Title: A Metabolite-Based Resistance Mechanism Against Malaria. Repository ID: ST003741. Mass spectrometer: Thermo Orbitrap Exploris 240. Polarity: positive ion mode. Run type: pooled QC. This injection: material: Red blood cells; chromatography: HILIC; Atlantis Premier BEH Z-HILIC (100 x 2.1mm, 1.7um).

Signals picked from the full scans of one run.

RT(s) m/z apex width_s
341 130.0861 1.5e5 19
341 266.1079 1.1e5 9
341 235.0245 7.5e4 10
341 272.9804 6.7e4 16
341 794.5467 6.4e4 18
341 325.1518 6.4e4 9
341 321.1111 5.4e4 17
341 260.0527 5.4e4 11
341 366.1188 4.4e4 9
341 147.1090 4.3e4 17
341 321.1304 4.3e4 35
341 278.0966 4.0e4 20
341 620.1658 3.8e4 21
342 279.1335 3.2e5 14
342 144.0938 1.2e5 7
342 144.1250 9.2e4 10
342 447.2554 8.0e4 11
342 266.1187 7.2e4 11
342 122.0688 4.3e4 21
342 368.2635 3.7e4 21
343 122.0710 2.7e5 22
343 177.1311 2.4e5 6
343 274.1216 1.1e5 21
343 319.2221 9.3e4 12
343 244.0787 5.6e4 13
343 202.1518 3.8e4 10
344 145.0987 3.6e5 18
344 309.1182 1.7e5 10
344 759.2697 1.3e5 17
344 84.0801 1.0e5 7
344 476.3056 7.3e4 31
344 308.1219 6.1e4 6
344 314.0566 6.0e4 14
344 267.1270 5.9e4 15
345 166.0835 3.0e5 17
345 204.0864 5.9e4 25
345 275.1960 5.6e4 6
345 306.3061 4.3e4 79
346 194.1172 2.8e5 6
346 144.1255 1.0e5 8
346 144.1475 5.6e4 11
346 196.1329 5.2e4 27
347 144.1116 7.1e4 17
347 203.1498 5.6e4 11
347 178.1320 4.6e4 13
347 111.0914 3.1e5 15
347 329.2066 1.7e5 9
348 145.0991 1.5e5 7
348 176.1222 5.5e4 9
350 178.0859 8.6e4 14
350 374.3007 6.8e4 10
350 196.1258 4.4e4 21
351 79.0210 2.6e5 8
351 360.1984 1.8e5 6
351 72.0806 9.2e4 17
351 388.3163 4.1e4 13
352 374.2140 4.4e4 14
353 194.1172 3.2e5 7
353 265.0346 3.9e4 8
354 189.0736 2.5e5 11
354 159.0914 1.3e5 11
354 520.2504 6.7e4 10
354 76.0755 6.5e4 9
355 118.0827 4.4e5 7
355 184.9852 3.6e5 73
355 118.1032 7.6e4 5
355 190.0893 4.4e4 14
356 261.1804 2.0e5 10
356 356.1149 1.0e5 18
356 307.0218 5.7e4 10
356 308.0197 4.9e4 9
356 636.3337 4.9e4 12
356 229.1612 4.4e4 14
356 382.1901 3.7e4 10
357 164.1278 2.3e5 13
358 72.0806 1.1e5 7
359 338.1429 4.5e5 20
359 361.2188 1.4e5 16
359 118.0682 1.3e5 6
359 433.2397 7.1e4 14
359 226.1434 6.5e4 16
359 229.1466 5.4e4 10
359 471.1956 5.2e4 17
360 188.1277 4.1e5 4
360 118.0914 2.6e5 6
360 118.0813 1.9e5 6
360 733.2542 5.3e4 18
360 73.0759 4.6e4 68
360 317.1581 4.2e4 15
361 229.1617 6.8e4 13
362 140.0679 2.4e5 18
362 299.1345 2.2e5 17
362 346.2330 1.7e5 13
362 146.0922 1.5e5 15
362 455.2216 6.5e4 13
362 230.1514 6.5e4 22
363 111.0914 5.1e5 6
363 79.0210 2.4e5 19
363 231.1583 5.5e4 23
363 195.0913 4.8e4 28
